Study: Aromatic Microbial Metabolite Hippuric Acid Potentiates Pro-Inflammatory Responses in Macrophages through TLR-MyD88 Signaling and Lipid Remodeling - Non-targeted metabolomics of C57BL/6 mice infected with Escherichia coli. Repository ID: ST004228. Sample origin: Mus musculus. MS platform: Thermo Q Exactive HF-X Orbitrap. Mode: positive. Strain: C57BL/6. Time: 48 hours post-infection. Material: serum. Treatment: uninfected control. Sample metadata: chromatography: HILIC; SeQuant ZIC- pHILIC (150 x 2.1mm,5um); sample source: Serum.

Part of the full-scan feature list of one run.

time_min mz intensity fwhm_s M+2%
7.25 88.0760 3.5e6 9 -
7.25 118.0845 2.4e6 10 -
7.25 212.0908 1.8e6 7 -
7.25 118.0937 6.7e5 10 -
7.25 329.1744 6.3e5 9 -
7.25 118.0830 5.5e5 25 -
7.25 118.0901 5.4e5 10 -
7.25 146.1179 3.6e5 11 -
7.27 160.0972 2.9e6 19 -
7.27 77.0914 2.7e6 11 -
7.27 235.1656 1.5e6 9 -
7.27 162.0505 4.3e5 13 -
7.27 181.1227 2.7e5 65 -
7.29 212.0898 1.8e6 26 -
7.29 140.0685 1.0e6 9 -
7.29 159.1132 7.0e5 11 -
7.29 212.0706 5.6e5 13 -
7.29 196.0641 5.3e5 9 -
7.29 241.1795 3.0e5 12 -
7.29 356.2183 2.9e5 11 -
7.29 168.0659 2.4e5 17 -
7.29 59.0495 2.3e5 12 -
7.31 70.0654 6.1e6 4 -
7.31 204.1234 2.2e6 4 -
7.31 250.1402 1.7e6 7 -
7.31 119.0835 9.2e5 10 -
7.31 123.0970 8.8e5 11 -
7.31 133.0638 7.6e5 7 -
7.31 134.0581 7.0e5 6 -
7.31 167.0568 4.2e5 7 -
7.31 133.0486 3.5e5 7 -
7.31 155.0430 3.4e5 6 -
7.31 87.0555 2.8e5 12 -
7.31 256.1540 2.3e5 6 -
7.33 114.0917 5.7e6 17 -
7.33 418.1573 7.9e5 11 -
7.33 164.0743 4.6e5 8 -
7.33 171.1495 2.7e5 8 -
7.35 248.1245 1.4e6 6 -
7.35 212.1132 4.7e5 19 -
7.35 302.1602 3.7e5 10 -
7.37 116.0804 1.5e6 8 -
7.37 113.0349 6.1e5 10 -
7.37 183.0440 2.8e5 12 -
7.39 116.0604 1.9e6 4 -
7.39 240.1095 1.9e6 13 -
7.39 203.1396 8.4e5 12 -
7.39 150.0271 7.5e5 63 -
7.39 496.3402 7.5e5 10 -
7.39 283.0503 3.7e5 11 -
7.39 198.0894 3.2e5 11 -
7.39 210.0613 2.5e5 26 -
7.40 204.1234 1.4e6 7 -
7.40 717.0621 1.2e6 22 -
7.40 124.0890 5.8e5 18 -
7.40 179.0410 4.4e5 13 -
7.40 721.0560 2.6e5 9 -
7.42 711.0707 2.4e6 18 -
7.42 75.0758 2.1e6 8 -
7.42 194.0485 1.0e6 16 -
7.42 121.0876 6.7e5 9 -
7.42 115.7081 6.5e5 9 -
7.42 338.0504 6.3e5 12 -
7.42 262.1289 4.3e5 11 -
7.42 123.1171 3.1e5 18 -
7.42 115.7070 3.0e5 12 -
7.42 169.1268 2.4e5 14 -
7.44 117.0679 3.2e6 15 -
7.44 713.0679 2.9e6 19 77
7.44 709.0738 1.3e6 15 -
7.44 116.4352 6.9e5 12 -
7.44 719.0586 5.1e5 20 -
7.44 340.0476 4.7e5 12 -
7.44 320.1609 3.1e5 8 -
7.46 157.0975 9.8e5 15 -
7.46 177.0439 4.6e5 18 -
7.46 707.0764 3.9e5 8 -
7.46 285.0473 3.8e5 13 -
7.46 155.0106 3.6e5 7 -
7.46 157.1703 2.4e5 34 -
7.48 116.0607 2.1e6 11 -
7.48 153.0410 7.6e5 7 -
7.48 121.0877 7.1e5 8 -
7.48 285.0833 7.0e5 7 -
7.48 104.1072 6.8e5 8 -
7.48 151.1121 2.4e5 22 -
7.50 171.1692 5.2e6 3 -
7.50 121.0814 4.8e6 16 -
7.50 122.0878 1.2e6 4 -
7.50 290.1601 1.0e6 10 -
7.50 313.9836 6.3e5 12 -
7.50 273.1084 4.2e5 9 -
7.50 98.0603 4.1e5 15 -
7.50 193.9983 2.9e5 27 -
7.50 80.9481 2.3e5 8 -
7.52 231.1344 2.5e6 11 -
7.52 122.0874 9.3e5 9 -
7.52 237.1481 8.1e5 12 -
7.52 333.1728 7.4e5 7 -
7.52 540.2727 3.2e5 11 -
7.52 235.0809 2.8e5 10 -
7.52 156.1023 2.3e5 14 -
7.54 327.1588 4.7e6 12 -
7.54 348.1769 1.1e6 9 -
7.54 212.1033 5.8e5 11 -
7.54 343.1617 3.8e5 10 -
7.54 309.1483 3.7e5 8 -
7.54 122.0738 3.7e5 16 -
7.54 132.0659 3.6e5 8 -
7.54 219.1343 2.6e5 17 -
7.55 116.0862 5.9e5 12 -
7.57 130.1594 5.9e6 24 -
7.57 222.1128 5.8e5 84 -
7.57 128.0709 4.1e5 79 -
7.57 64.0161 3.8e5 15 -
7.57 354.2026 3.6e5 15 -
7.57 187.1081 2.8e5 7 -
7.59 279.1013 1.4e6 9 -
7.59 134.0814 4.1e5 10 -
7.59 423.1832 4.1e5 7 -
7.59 288.1445 3.2e5 10 -
7.61 162.0954 6.9e5 6 -
7.61 202.0714 5.3e5 9 -
7.61 174.1491 3.0e5 8 -
7.61 125.1076 2.5e5 9 -
7.61 119.0859 2.4e5 5 -
7.63 59.0607 2.8e6 51 -
7.63 136.1053 4.2e5 21 -
7.63 171.1493 3.9e5 9 -
7.63 97.0763 3.5e5 11 -
7.63 109.0763 2.7e5 10 -
7.63 286.1401 2.3e5 10 -
7.65 171.0899 4.4e5 7 -
7.65 230.1585 3.4e5 20 -
7.65 95.0857 3.4e5 10 -
7.65 125.0712 3.2e5 10 -
7.65 244.1547 2.8e5 10 -
7.65 102.0665 2.8e5 18 -
7.67 195.1232 3.4e6 109 -
7.67 83.0606 1.2e6 43 -
7.67 126.1028 7.2e5 9 -
7.67 189.0873 4.2e5 10 -
7.67 383.2181 3.5e5 10 -
7.67 113.0601 2.5e5 11 -
7.69 192.0659 1.2e6 9 -
7.69 162.7145 8.0e5 15 -
7.69 126.0553 5.6e5 20 -
7.69 536.1660 5.2e5 24 -
7.69 171.8223 4.3e5 15 -
7.69 260.1244 3.3e5 11 -
7.70 114.0916 6.4e6 25 -
7.70 84.0810 2.0e6 9 -
7.70 191.0179 8.9e5 7 -
7.70 191.0580 8.8e5 9 -
7.70 161.5143 8.2e5 10 -
7.70 337.0642 7.5e5 8 -
7.70 198.0976 6.0e5 8 -
7.70 95.0606 5.5e5 42 -
7.70 99.0443 2.8e5 8 -
7.72 224.1285 5.0e6 78 -
7.72 171.1642 3.9e6 12 -
7.72 58.0652 1.2e6 7 -
7.72 203.0530 9.1e5 9 -
7.72 126.0916 6.2e5 9 -
7.72 280.1627 5.7e5 28 -
7.72 244.1183 4.5e5 26 -
7.72 228.1962 4.4e5 11 -
7.72 445.1206 3.3e5 20 -
7.72 153.1277 3.0e5 10 -
7.72 344.1344 3.0e5 6 -
7.72 66.1149 2.3e5 10 -
7.74 170.1630 4.9e6 11 -
7.74 103.0392 4.2e6 12 -
7.74 102.0916 3.9e6 11 -
7.74 247.1292 2.5e6 9 -
7.74 85.0286 1.0e6 12 -
7.74 90.0916 1.0e6 50 -
7.74 226.1078 5.3e5 24 -
7.74 64.1024 4.2e5 9 -
7.74 117.0913 4.1e5 68 -
7.74 64.1028 4.0e5 10 -
7.74 60.0810 3.9e5 12 -
7.74 173.1369 3.5e5 15 -
7.74 378.1397 3.2e5 9 -
7.74 229.1438 2.6e5 41 -
7.76 172.1664 2.1e6 13 -
7.76 111.1481 1.6e6 9 -
7.76 156.0329 6.6e5 9 -
7.76 59.0731 6.0e5 11 -
7.76 155.1070 5.4e5 60 -
7.76 170.5197 4.2e5 8 -
7.76 59.0724 4.2e5 12 -
7.76 107.0858 3.3e5 19 -
7.78 212.1495 7.6e5 72 -
7.78 73.0650 6.7e5 26 -
7.78 59.0730 6.3e5 10 -
7.78 133.0862 4.2e5 52 -
7.80 171.1736 5.0e6 11 -
7.80 162.0960 4.3e6 12 -
7.80 171.1658 3.9e6 11 -
7.80 162.1182 3.3e6 16 -
7.80 162.1039 2.1e6 7 -
7.80 162.1227 1.7e6 12 -
7.80 162.1000 1.6e6 10 -
7.80 162.1207 1.4e6 9 -
7.80 171.1861 1.1e6 10 -
7.80 171.1760 1.1e6 15 -
7.80 171.1602 1.1e6 15 -
7.80 58.0646 8.7e5 15 -
7.80 171.1792 7.1e5 12 -
7.82 171.1578 6.9e5 12 -
7.82 171.1831 6.3e5 12 -
7.82 60.0811 3.9e5 7 -
7.82 139.0505 2.9e5 25 -
7.83 219.1343 1.5e6 7 -
7.83 212.1012 1.3e6 35 -
7.83 130.0676 1.2e6 4 -
7.83 182.0751 8.4e5 9 -
7.83 182.1008 6.2e5 9 -
7.83 247.0581 5.8e5 11 -
7.83 109.0651 5.2e5 14 -
7.83 226.0455 5.0e5 7 -
7.83 420.2134 4.7e5 8 -
7.83 182.0949 3.4e5 11 -
7.83 210.0800 3.1e5 12 -
7.83 109.0763 2.6e5 26 -
7.85 194.1180 1.9e6 70 -
7.85 393.1693 1.5e6 14 -
7.85 195.0883 1.1e6 28 -
7.85 212.1198 4.2e5 32 -
7.85 182.0691 3.4e5 9 -
7.87 161.0925 4.7e6 11 -
7.87 174.0852 4.5e6 10 -
7.87 363.1554 3.4e6 9 -
7.87 212.0896 1.7e6 6 -
7.87 101.0600 9.4e5 12 -
7.87 276.1445 7.0e5 18 -
7.87 171.1524 5.1e5 20 -
7.87 87.0443 4.4e5 24 -
7.87 129.0913 2.8e5 42 -
7.87 267.1723 2.6e5 23 -
7.89 88.0759 5.0e6 29 -
7.89 95.0494 3.5e6 11 -
7.89 118.0654 1.8e6 14 -
7.89 121.0651 1.7e6 11 -
7.89 204.0635 1.6e6 10 -
7.89 160.1362 1.4e6 8 -
7.89 183.0788 1.1e6 10 -
7.89 173.0813 1.1e6 45 -
7.89 137.0600 1.0e6 8 -
7.89 373.1826 7.9e5 8 -
7.89 156.0746 7.1e5 7 -
7.89 260.0589 5.8e5 14 -
7.89 98.0780 4.9e5 10 -
7.89 285.1448 4.9e5 9 -
7.89 160.1172 3.9e5 8 -
7.89 188.1034 3.9e5 9 -
7.89 378.9058 3.8e5 7 -
7.89 142.1172 3.8e5 18 -
7.89 183.1019 3.6e5 17 -
7.89 164.0709 3.5e5 8 -
7.89 180.0693 3.3e5 6 -
7.89 144.0808 2.4e5 7 -
7.91 145.0999 5.1e6 8 -
7.91 53.0231 2.2e6 130 -
7.91 191.1054 2.0e6 12 -
7.91 130.0679 1.9e6 9 -
7.91 148.0971 1.6e6 14 -
7.91 127.0763 9.2e5 8 -
7.91 260.0745 3.4e5 12 -
7.91 102.0665 2.7e5 25 -
7.91 105.0338 2.6e5 11 -
7.91 280.2639 2.5e5 27 -
7.91 155.0707 2.5e5 16 -
7.93 153.1588 6.0e6 10 -
7.93 144.1023 2.4e6 11 -
7.93 134.0815 1.3e6 14 -
7.93 103.0545 6.3e5 10 -
7.93 172.0972 3.9e5 37 -
7.93 329.0055 3.8e5 42 -
7.93 95.0858 2.9e5 52 -
7.93 182.0918 2.8e5 7 -
7.93 106.0654 2.8e5 9 -
7.95 152.1285 2.1e6 290 -
7.95 124.0397 1.4e6 9 -
7.95 156.0748 7.6e5 7 -
7.95 176.0921 4.3e5 8 -
7.95 123.1171 2.7e5 19 -
7.95 192.0507 2.5e5 17 -
7.95 262.1442 2.3e5 8 -
7.97 256.0820 1.9e6 10 -
7.97 255.1343 9.8e5 11 -
7.97 220.0822 3.6e5 11 -
7.97 228.1962 3.2e5 51 -
7.97 339.0776 3.1e5 9 -
7.97 93.0702 2.8e5 15 -
7.97 340.1255 2.7e5 9 -
7.99 141.1138 4.6e6 33 -
7.99 204.1234 4.5e6 5 -
7.99 190.1078 4.2e6 68 -
7.99 59.0607 3.0e6 8 -
7.99 61.0399 3.0e6 28 -
7.99 181.0336 2.8e6 10 -
7.99 150.0587 2.7e6 5 -
7.99 262.1289 2.4e6 10 -
7.99 86.0603 2.2e6 41 -
7.99 132.1022 2.0e6 5 -
7.99 72.0810 1.1e6 5 -
7.99 133.0611 1.0e6 9 -
7.99 159.0516 9.9e5 10 -
7.99 188.0356 6.8e5 10 -
7.99 172.0674 5.5e5 10 -
7.99 214.1022 4.8e5 18 -
7.99 86.0967 3.8e5 10 -
7.99 206.1014 3.6e5 10 -
7.99 133.0322 3.3e5 9 -
7.99 203.0156 3.1e5 15 -
7.99 246.1340 2.7e5 31 -
7.99 387.0197 2.3e5 12 -
7.99 357.2135 2.3e5 11 -
8.00 173.1369 3.1e5 18 -
8.00 75.0555 2.3e5 16 -
8.02 129.0662 2.9e6 10 -
8.02 180.0871 2.1e6 7 -
8.02 144.9825 1.8e6 41 -
8.02 104.0691 5.9e5 19 -
8.02 276.1195 4.8e5 9 -
8.02 166.1441 3.4e5 55 -
8.02 111.0444 3.1e5 21 -
8.02 219.0481 2.5e5 10 -
8.02 392.1215 2.3e5 12 -
8.04 282.1200 2.3e6 15 -
8.04 361.1723 4.3e5 8 -
8.04 149.0601 3.9e5 35 -
8.04 342.2027 3.6e5 18 -
8.06 205.0688 3.3e6 11 -
8.06 100.0760 1.3e6 16 -
8.06 58.0655 1.1e6 12 -
8.06 250.0514 8.3e5 37 -
8.06 81.0450 2.9e5 11 -
8.06 283.1756 2.7e5 52 -
8.08 61.0400 2.5e6 16 -
8.08 122.0845 2.4e6 3 -
8.08 334.1401 2.4e6 10 -
8.08 204.1235 1.8e6 5 -
8.08 127.0505 1.4e6 9 -
8.08 115.0869 5.4e5 32 -
8.08 200.1134 3.0e5 11 -
8.08 174.1130 2.8e5 33 -
8.08 124.1004 2.5e5 3 -
8.08 304.0869 2.5e5 9 -
8.10 176.1115 5.8e6 6 -
8.10 418.1574 4.3e6 15 -
8.10 197.0901 9.6e5 9 -
8.10 202.0690 4.9e5 18 -
8.10 190.1190 2.9e5 9 -
8.10 276.1560 2.4e5 10 -
8.12 59.0607 3.2e6 7 -
8.12 248.1133 1.2e6 10 -
8.12 146.9807 8.7e5 37 -
8.12 158.0816 4.6e5 11 -
8.12 277.0898 3.6e5 14 -
8.12 156.1023 2.5e5 18 -
8.14 286.1401 2.3e6 11 -
8.14 315.1588 1.6e6 35 -
8.14 365.1746 8.3e5 8 -
8.14 176.1053 5.0e5 9 -
8.14 333.1695 4.8e5 11 -
8.14 175.1119 4.0e5 10 -
8.14 362.1449 3.5e5 9 -
8.14 118.1229 3.2e5 20 -
8.14 252.1081 3.0e5 9 -
8.14 175.1022 2.8e5 11 -
8.15 112.0760 1.0e6 15 -
8.15 284.1344 9.0e5 8 -
8.15 332.0957 4.3e5 11 -
8.15 423.1834 3.4e5 31 -
8.15 391.9612 3.2e5 19 -
8.15 161.0965 2.6e5 25 -
8.15 103.0869 2.6e5 20 -
8.15 127.1120 2.5e5 43 -
8.15 440.2067 2.2e5 14 -
8.17 85.0286 1.6e6 9 -
8.17 212.0841 3.2e5 6 -
8.17 180.1598 3.1e5 41 -
8.17 224.1133 2.8e5 20 -
8.17 233.0637 2.4e5 14 -
8.17 215.1396 2.3e5 12 -
8.19 310.1137 8.0e5 10 -
8.21 176.1285 7.7e5 11 -
8.21 322.1071 6.3e5 10 -
8.21 274.0926 5.5e5 9 -
8.25 132.0658 1.5e6 11 -
8.25 163.0605 6.4e5 14 -
8.25 414.1409 3.1e5 14 -
8.27 168.1234 2.5e6 7 -
8.27 726.6901 2.4e5 7 -
8.29 135.1019 5.5e6 69 -
8.29 88.0759 4.1e6 12 -
8.29 59.0607 2.1e6 7 -
